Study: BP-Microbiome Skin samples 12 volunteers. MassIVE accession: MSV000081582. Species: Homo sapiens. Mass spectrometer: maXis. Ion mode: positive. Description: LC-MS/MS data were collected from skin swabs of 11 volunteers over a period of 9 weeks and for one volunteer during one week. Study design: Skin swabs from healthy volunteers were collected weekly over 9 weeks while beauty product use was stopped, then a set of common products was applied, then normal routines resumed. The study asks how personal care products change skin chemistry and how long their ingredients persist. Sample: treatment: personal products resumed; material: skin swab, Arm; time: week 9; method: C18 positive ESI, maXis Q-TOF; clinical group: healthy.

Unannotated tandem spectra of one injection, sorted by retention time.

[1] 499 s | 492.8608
492.8624 11%
487.3172 11%
484.3510 14%
481.8667 11%
327.7722 14%
289.2352 12%
269.7221 14%
243.1739 38%
235.1597 12%
233.1755 17%
231.1962 24%
214.1544 41%
185.1331 20%
175.1324 14%
174.1554 27%
173.1525 80%
117.0906 40%
115.1113 100%
115.0786 10%
101.0961 9%
99.0790 12%
81.0294 17%

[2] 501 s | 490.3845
484.3534 11%
482.3726 14%
481.8714 21%
405.3224 10%
347.2764 9%
301.2151 18%
298.7358 12%
272.2017 13%
270.2261 13%
249.2064 11%
243.1765 10%
233.1758 12%
231.1945 32%
214.1536 15%
185.1325 25%
175.1320 12%
174.1551 14%
173.1538 75%
117.0919 25%
116.1152 14%
115.1120 100%
81.0305 17%

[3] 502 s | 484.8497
442.3383 26%
436.3755 27%
429.2826 24%
385.0028 26%
290.2443 30%
249.2052 25%
231.2209 24%
214.1570 27%
201.1617 25%
190.8975 24%
184.8919 24%
175.1360 24%
174.1432 25%
173.1514 93%
173.0141 27%
135.0976 29%
134.1197 28%
117.0886 94%
115.1111 100%
115.0733 50%
109.1018 23%
97.1043 27%

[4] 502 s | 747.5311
747.5338 50%
745.5789 57%
744.8261 54%
743.0585 63%
683.4026 52%
569.0673 62%
502.8628 61%
337.1125 53%
291.2240 50%
276.1545 53%
265.1596 50%
252.1639 54%
243.1791 55%
231.1958 100%
199.1171 57%
177.1128 66%
173.1764 59%
133.0889 61%
131.1025 51%
117.0877 50%
115.1129 50%
89.0565 76%

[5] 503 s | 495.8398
495.8372 100%
493.7214 27%
462.7505 25%
451.3775 33%
449.3800 24%
301.7198 37%
301.2177 24%
301.1729 25%
249.1394 39%
243.1791 26%
239.1609 39%
231.1913 27%
214.1545 38%
197.2281 27%
185.1328 29%
173.1527 47%
167.1062 24%
134.0921 29%
117.0920 29%
115.1125 79%
107.0722 25%
81.0304 48%

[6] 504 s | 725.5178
725.5211 100%
722.8226 14%
721.8021 14%
718.0044 14%
681.1696 15%
679.2927 17%
648.6824 14%
507.2677 13%
397.3879 16%
342.2606 14%
267.7718 14%
252.1639 20%
213.1723 14%
212.0302 13%
177.1131 22%
173.0978 16%
166.0896 13%
133.0863 30%
117.0884 15%
96.0864 17%
89.0678 16%
85.0998 15%

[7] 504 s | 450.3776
450.3811 77%
448.2804 40%
433.3575 28%
428.0972 29%
407.3810 33%
406.7433 33%
405.3657 88%
393.7781 38%
387.7225 66%
382.8994 27%
299.2886 43%
284.8120 40%
275.9827 28%
224.1122 35%
223.2084 37%
223.1163 30%
195.1232 48%
189.1383 28%
177.1121 43%
149.0598 58%
113.1377 43%
89.0565 100%

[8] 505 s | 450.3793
450.3834 100%
434.3651 26%
433.3523 52%
421.7742 31%
406.3604 27%
405.3650 54%
396.7819 28%
393.3167 30%
382.7400 21%
358.7508 19%
340.8719 19%
337.1013 31%
326.7834 27%
285.8616 25%
254.9146 26%
223.1223 32%
222.9086 21%
196.1269 34%
195.1192 24%
189.1547 20%
151.1031 26%
133.0857 34%

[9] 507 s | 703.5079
703.5037 100%
700.4785 62%
699.8499 37%
696.0161 35%
695.0019 52%
657.0077 36%
449.2009 36%
430.8287 46%
416.6904 39%
377.8090 44%
355.0778 42%
309.1776 43%
284.8106 34%
282.1830 32%
273.6956 43%
188.1063 44%
177.1082 64%
166.0876 44%
144.0757 61%
133.0868 46%
117.0927 41%
89.0590 77%

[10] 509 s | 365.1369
365.1357 100%
363.2874 17%
338.1505 26%
213.0157 33%
195.0900 20%
185.1435 35%
151.0934 38%
115.0489 4%
95.0836 33%
90.9747 52%

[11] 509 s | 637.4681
637.4691 100%
635.1526 44%
631.9436 39%
629.4554 28%
628.9544 66%
503.3041 30%
502.8122 32%
425.3787 28%
375.1936 29%
347.7142 30%
341.3443 37%
320.2010 36%
252.2207 31%
223.1580 29%
183.2117 34%
177.1122 58%
155.1055 28%
152.9980 28%
146.1014 34%
133.0837 76%
130.0961 30%
95.0874 30%

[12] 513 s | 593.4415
593.4497 88%
591.3472 36%
588.4165 38%
586.4410 36%
585.4274 86%
584.9356 92%
524.3792 38%
477.3482 36%
461.2672 38%
458.7012 35%
356.3039 42%
342.3491 37%
316.6962 41%
294.9302 34%
232.1349 36%
175.0993 45%
174.0697 40%
155.1810 38%
155.1003 43%
144.0757 38%
133.0854 89%
89.0599 100%

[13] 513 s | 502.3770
499.3918 81%
485.1588 43%
467.3678 52%
465.3372 53%
437.0696 52%
426.1706 40%
375.2323 52%
291.2280 41%
252.8685 51%
250.1792 47%
233.1753 84%
229.8748 42%
189.0591 40%
187.9074 64%
184.8893 53%
173.1526 57%
159.1345 42%
134.0899 53%
118.0967 39%
117.0889 100%
115.1134 53%
101.0939 47%

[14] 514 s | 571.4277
571.4323 71%
568.4302 43%
563.9215 50%
563.4182 43%
562.9122 78%
458.4113 54%
436.7843 39%
429.2743 39%
404.3132 39%
380.2781 46%
356.3074 41%
347.2731 38%
327.7507 43%
314.2490 38%
312.2611 38%
281.2567 79%
221.1401 67%
142.1682 48%
133.0851 83%
111.1177 74%
102.0635 40%
89.0619 100%

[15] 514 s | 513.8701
482.3834 10%
480.3799 12%
387.2741 15%
333.2294 11%
327.7795 11%
290.7287 10%
272.1912 10%
262.1993 10%
233.2142 10%
233.1777 55%
232.2013 17%
231.1915 23%
214.1548 12%
185.1595 13%
185.1332 35%
175.1326 26%
173.1539 65%
117.0910 53%
115.1118 100%
115.0765 9%
101.0985 18%
81.0334 12%

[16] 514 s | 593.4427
593.4427 100%
591.4354 44%
590.9543 51%
589.7573 42%
588.4063 40%
587.4047 50%
458.7903 58%
437.2396 46%
407.2566 43%
397.3808 46%
372.3686 40%
305.1602 50%
250.1538 53%
240.2459 58%
224.1568 60%
177.1174 40%
163.1517 42%
147.1123 42%
109.0976 45%
102.0696 69%
89.0640 48%
85.0998 49%

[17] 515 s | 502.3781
500.3830 92%
497.8642 53%
456.8369 53%
372.2266 42%
370.7400 42%
362.7340 52%
309.2368 58%
274.7488 37%
244.8434 45%
234.1745 39%
231.1785 57%
231.1362 56%
221.1371 51%
184.8885 36%
175.1307 53%
173.1528 46%
148.9602 62%
117.0898 100%
115.1116 44%
101.0997 37%
97.1043 59%
77.0630 51%

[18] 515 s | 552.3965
552.3978 86%
549.9202 73%
549.3594 59%
543.3824 52%
541.4272 56%
540.9052 90%
534.7173 56%
480.9943 94%
458.3176 51%
406.7552 91%
380.2835 50%
377.8087 52%
356.7878 50%
249.2271 55%
177.1141 79%
153.1578 91%
133.0871 100%
111.1105 50%
111.0728 61%
99.1167 50%
89.0577 73%
85.0998 53%

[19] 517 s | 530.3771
522.4600 53%
521.3743 61%
521.3428 45%
519.3861 67%
518.8957 100%
356.3002 45%
348.3524 45%
286.2350 52%
243.1606 48%
241.1467 47%
221.1464 44%
208.1376 54%
199.1285 55%
177.1119 72%
166.0877 55%
151.1008 56%
144.0805 44%
133.0813 83%
127.1472 45%
125.0844 58%
109.1019 44%
89.0585 58%

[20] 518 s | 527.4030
525.3596 60%
524.8630 100%
521.8738 42%
519.8730 44%
518.8932 46%
509.2579 36%
471.3213 37%
392.7520 51%
384.2272 35%
378.8144 36%
360.7418 33%
254.1425 40%
242.9126 36%
232.1318 60%
229.1520 33%
221.1876 36%
221.1440 38%
210.1097 48%
188.1036 41%
166.0876 42%
133.0844 95%
114.1380 41%

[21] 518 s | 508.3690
499.8652 31%
497.8892 38%
497.3766 61%
496.8937 42%
435.4087 31%
381.3413 30%
374.2256 34%
362.2299 30%
341.3566 31%
327.7581 35%
321.9822 31%
233.1706 46%
210.1147 34%
199.1228 35%
188.1036 32%
177.1156 63%
173.1541 52%
133.0860 100%
124.0814 29%
117.0899 31%
115.1123 34%
89.0617 71%

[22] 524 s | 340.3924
340.3947 100%
338.3622 7%
304.7366 4%
294.9060 5%
284.2939 5%
272.8081 7%
254.2833 6%
250.1223 4%
246.9101 5%
226.2182 8%
216.9241 6%
208.9154 9%
206.2317 6%
191.0706 4%
153.1209 4%
97.0984 5%
97.0671 11%

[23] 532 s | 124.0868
124.0862 100%
120.1122 2%

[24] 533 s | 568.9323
480.3978 13%
429.2833 17%
406.3188 16%
306.8471 13%
289.2353 19%
262.1953 23%
233.1729 25%
231.1959 36%
231.0851 13%
226.9546 16%
176.1395 23%
175.1311 26%
173.1817 14%
173.1525 100%
144.0781 14%
131.0925 13%
117.0932 15%
116.1143 23%
115.1112 61%
101.0953 19%
85.1036 15%
81.0308 19%

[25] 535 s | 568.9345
445.3172 10%
429.2870 11%
407.3026 11%
405.3335 16%
369.2581 10%
301.2205 13%
298.7628 10%
298.7388 13%
291.2218 10%
243.1755 13%
233.1726 23%
231.1981 18%
226.9468 11%
214.1551 15%
195.2065 10%
185.1320 16%
175.1336 33%
173.1531 90%
117.0907 48%
115.1117 100%
115.0755 11%
81.0290 11%

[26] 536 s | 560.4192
557.9121 30%
557.4260 44%
393.3446 34%
371.2766 37%
353.8093 34%
353.2785 34%
331.6966 34%
291.2122 61%
283.2662 30%
283.1725 31%
250.1803 44%
233.1755 31%
231.2017 62%
177.1149 42%
175.1325 37%
174.1615 70%
173.1519 87%
159.1345 34%
118.0945 30%
117.0891 100%
115.1102 63%
97.1005 34%

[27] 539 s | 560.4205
558.3851 28%
557.4245 50%
489.7812 29%
441.3072 30%
421.3383 28%
269.1763 31%
231.1973 31%
220.8421 29%
199.1287 26%
195.1485 28%
184.8864 26%
175.1294 77%
173.1533 69%
139.1155 34%
137.1064 32%
135.1141 34%
135.0979 27%
117.0898 100%
116.9310 26%
115.1143 58%
115.0874 27%
115.0725 27%

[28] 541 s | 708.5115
708.5105 92%
704.4919 44%
667.2034 46%
663.4615 77%
609.4067 54%
607.3766 100%
582.3953 39%
565.1437 43%
552.3716 44%
551.3373 50%
495.2603 65%
469.3776 40%
440.2103 69%
439.2063 66%
437.8560 42%
411.7591 42%
374.7593 61%
366.3635 43%
283.1528 54%
244.2191 51%
191.1287 39%
107.9670 44%

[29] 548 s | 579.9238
571.8878 42%
568.9583 44%
560.5068 43%
358.2691 48%
347.2771 62%
342.8200 54%
330.2426 48%
329.2426 41%
301.7287 100%
289.1617 44%
282.2810 42%
241.1992 48%
233.1856 41%
231.1923 80%
214.1503 89%
213.1695 53%
177.1386 48%
173.1543 91%
117.0905 99%
115.1100 86%
99.0772 64%
83.0837 43%

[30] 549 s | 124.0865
124.0859 100%
83.0601 19%

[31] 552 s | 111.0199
111.0185 59%
109.0210 58%
108.5189 100%
100.5122 56%
99.5091 63%
89.8181 77%

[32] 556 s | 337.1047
337.1059 100%
324.7026 31%
319.0674 24%
303.1635 3%
282.0295 18%
242.8445 25%
226.9545 26%
199.1565 34%
194.2328 26%
167.0780 25%
166.9111 24%
156.9751 25%
151.0909 20%
140.0666 29%
80.9477 30%

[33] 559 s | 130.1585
130.1612 100%
120.0207 16%
116.9738 7%
115.9590 18%
111.9252 11%
111.0192 34%
91.0354 5%
88.0053 26%

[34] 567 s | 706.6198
706.6173 63%
703.2148 13%
702.9866 17%
657.4922 12%
640.4430 21%
284.2656 53%
283.2596 100%
282.8983 12%
268.9444 11%
264.1572 12%
256.2369 11%
255.2296 41%
234.1383 17%
227.2042 37%
221.1433 14%
215.1770 11%
186.1267 14%
174.9626 14%
173.1163 12%
134.0876 11%
103.0421 11%
97.0633 12%

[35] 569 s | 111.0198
109.5165 42%
108.5222 100%
98.4530 25%
97.0105 40%
88.0054 41%

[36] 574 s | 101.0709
101.0710 100%

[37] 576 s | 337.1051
337.1064 100%
334.8175 46%
328.8136 41%
319.2805 41%
307.8613 29%
214.9670 21%
212.8069 4%
200.8727 32%
156.1443 41%
124.0859 18%
110.9975 40%
107.9669 19%
95.0816 18%

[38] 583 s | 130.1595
130.1585 100%
77.9066 4%

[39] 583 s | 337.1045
337.1066 100%
335.1779 30%
321.3229 30%
320.2832 28%
319.2381 39%
252.8750 42%
211.8453 38%
200.9224 44%
196.8600 32%
190.0528 38%
167.9221 30%
133.0836 38%

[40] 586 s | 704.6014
704.6055 54%
702.9886 21%
699.5089 23%
688.7094 23%
566.8839 23%
503.5457 23%
491.0753 24%
488.7872 23%
398.9832 22%
362.9203 22%
332.8255 24%
307.2556 42%
282.2431 23%
281.2500 100%
235.2074 26%
222.1468 24%
216.9157 24%
213.1842 23%
199.2016 26%
126.1383 21%
124.1258 32%
115.1129 22%

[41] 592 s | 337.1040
337.1016 100%
319.2457 42%
306.3083 5%
267.9711 10%
203.0445 20%
190.9060 47%
185.8614 30%
169.0474 35%
158.9594 31%
152.0998 7%

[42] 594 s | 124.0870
124.0869 100%
124.0353 12%
123.9687 11%
123.0901 15%

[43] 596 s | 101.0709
101.1199 12%
101.0706 100%
101.0079 11%

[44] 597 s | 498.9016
497.3370 11%
496.3706 11%
481.7406 11%
451.2383 12%
430.9009 10%
364.9450 11%
362.9805 7%
362.9265 62%
361.1912 11%
349.8045 8%
295.0907 9%
294.9334 10%
252.8685 13%
227.9515 18%
226.9519 100%
221.1403 12%
216.9272 12%
184.8859 29%
176.9773 14%
158.9890 11%
158.9630 49%
90.9771 43%

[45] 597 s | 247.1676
235.0181 13%
232.8017 12%
231.1455 13%
206.1434 49%
200.8630 51%
192.2128 51%
191.1092 36%
165.1148 42%
147.1197 10%
133.8689 5%
125.8727 13%
125.0866 46%
124.0873 100%
107.0601 45%

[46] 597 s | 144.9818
144.9808 98%
131.9668 12%
128.0206 22%
122.9744 23%
121.9669 100%
117.9584 18%
103.9544 18%

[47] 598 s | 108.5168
98.0725 6%
98.0130 100%
97.0143 6%
89.9386 34%
88.0071 37%
75.9432 32%

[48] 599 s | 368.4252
368.4239 100%
366.8372 10%
352.8636 11%
349.2283 14%
346.2072 11%
336.8757 12%
322.1284 12%
315.8723 11%
312.8763 17%
311.8468 10%
310.8857 12%
310.8436 22%
305.8622 9%
237.9099 9%
214.9203 11%
194.0250 13%
173.0037 9%
141.9621 10%
140.1395 10%
125.9841 10%
124.9865 13%
116.9737 12%

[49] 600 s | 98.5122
97.0072 15%
96.0088 95%
90.9456 4%
89.0003 5%
88.0216 26%
88.0020 7%
87.0028 100%
81.0307 5%
79.0168 21%
77.9991 6%
74.9762 4%
